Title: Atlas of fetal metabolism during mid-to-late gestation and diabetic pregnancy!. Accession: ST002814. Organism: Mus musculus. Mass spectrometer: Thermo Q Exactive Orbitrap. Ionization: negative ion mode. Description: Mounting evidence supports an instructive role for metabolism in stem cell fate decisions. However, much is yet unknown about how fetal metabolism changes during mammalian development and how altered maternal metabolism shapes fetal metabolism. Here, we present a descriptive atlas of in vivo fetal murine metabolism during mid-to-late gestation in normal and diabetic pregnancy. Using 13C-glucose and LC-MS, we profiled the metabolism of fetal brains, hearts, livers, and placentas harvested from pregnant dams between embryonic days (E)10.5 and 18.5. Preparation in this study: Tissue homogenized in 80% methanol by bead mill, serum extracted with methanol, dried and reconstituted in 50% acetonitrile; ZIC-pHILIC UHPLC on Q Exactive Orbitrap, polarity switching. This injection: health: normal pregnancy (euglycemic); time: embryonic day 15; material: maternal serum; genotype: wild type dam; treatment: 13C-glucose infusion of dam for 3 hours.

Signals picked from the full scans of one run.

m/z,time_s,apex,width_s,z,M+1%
156.045,484,2.3e5,28,1,18
341.997,484,1.5e5,25,-,-
941.169,484,1.4e5,25,1,74
314.989,484,1.1e5,25,-,-
252.017,484,9.7e4,13,-,-
177.039,484,8.4e4,47,-,-
233.153,484,5.4e4,88,-,-
78.514,484,4.9e4,22,-,-
166.021,486,3.7e5,37,2,13
286.001,486,1.8e5,18,-,-
327.067,486,6.8e4,40,-,-
149.033,486,6.7e4,34,-,-
632.170,486,6.6e4,66,-,-
254.248,486,5.4e4,91,-,-
146.023,486,5.1e4,88,-,-
683.032,486,5.0e4,15,-,-
176.992,490,2.3e5,18,2,34
177.991,490,2.1e5,18,-,-
607.129,490,2.0e5,34,-,-
275.045,490,1.1e5,31,-,-
429.967,490,9.4e4,50,-,-
182.954,490,9.2e4,12,-,-
667.055,490,6.9e4,28,1,42
263.009,490,6.5e4,15,-,-
671.050,490,4.4e4,15,-,-
171.065,490,4.3e4,41,-,-
353.994,492,3.0e5,21,-,-
183.028,492,1.3e5,31,-,-
547.135,492,1.0e5,28,1,35
93.033,492,4.9e4,78,-,-
167.056,492,4.8e4,82,-,-
133.032,492,4.1e4,18,-,-
185.026,492,3.8e4,91,-,-
191.055,492,3.3e4,34,-,-
274.104,495,4.5e5,25,1,31
173.008,495,4.2e5,28,1,20
224.022,495,1.7e5,22,-,-
255.046,495,1.5e5,22,-,-
483.108,495,1.2e5,28,1,28
463.096,495,1.2e5,18,-,-
229.011,495,1.2e5,44,-,-
521.055,495,1.0e5,37,-,-
83.012,495,1.0e5,34,-,-
371.081,495,9.3e4,31,-,-
665.070,495,8.8e4,50,-,-
428.967,495,7.3e4,44,-,-
191.088,495,7.0e4,21,-,-
558.062,495,5.5e4,15,-,-
115.049,495,3.9e4,19,-,-
174.015,495,3.9e4,15,-,-
678.037,495,3.4e4,15,-,-
173.495,499,4.4e5,18,2,12
85.028,499,2.8e5,34,-,-
190.016,499,1.5e5,28,-,-
173.994,499,1.5e5,22,-,-
662.059,499,8.1e4,28,-,-
116.034,499,7.4e4,37,-,-
293.997,499,5.6e4,25,-,-
152.045,499,5.3e4,31,-,-
608.132,499,5.1e4,28,-,-
147.075,499,5.0e4,21,-,-
563.113,499,5.0e4,28,-,-
389.092,499,5.0e4,28,-,-
861.194,499,4.7e4,15,-,-
91.038,499,4.1e4,82,-,-
277.114,499,3.9e4,19,-,-
111.007,502,4.7e5,34,1,8
172.996,502,4.1e5,22,1,13
112.039,502,1.9e5,28,1,15
294.992,502,1.8e5,28,-,-
194.028,502,1.4e5,34,-,-
505.078,502,1.3e5,31,1,34
426.021,502,1.3e5,19,-,-
166.013,502,1.1e5,22,-,-
147.009,502,9.1e4,32,-,-
397.078,502,8.6e4,25,-,-
363.032,502,8.5e4,19,-,-
313.203,502,7.9e4,22,-,-
337.040,502,7.5e4,28,-,-
355.051,502,6.7e4,28,-,-
217.015,502,5.5e4,22,-,-
260.022,502,5.4e4,31,-,-
341.108,502,5.2e4,28,-,-
122.023,502,5.2e4,25,-,-
501.119,502,4.9e4,25,-,-
379.067,502,4.7e4,25,-,-
212.039,502,4.6e4,28,-,-
677.038,502,3.7e4,16,-,-
208.045,502,3.7e4,28,-,-
208.996,502,3.5e4,29,-,-
165.039,505,2.8e5,38,-,-
313.003,505,1.8e5,34,-,-
210.027,505,1.0e5,19,-,-
190.991,505,9.8e4,19,-,-
117.003,505,6.8e4,13,-,-
381.042,505,6.6e4,19,-,-
197.039,505,6.2e4,34,-,-
312.007,505,5.4e4,28,-,-
129.003,505,5.4e4,19,-,-
427.052,505,5.1e4,13,-,-
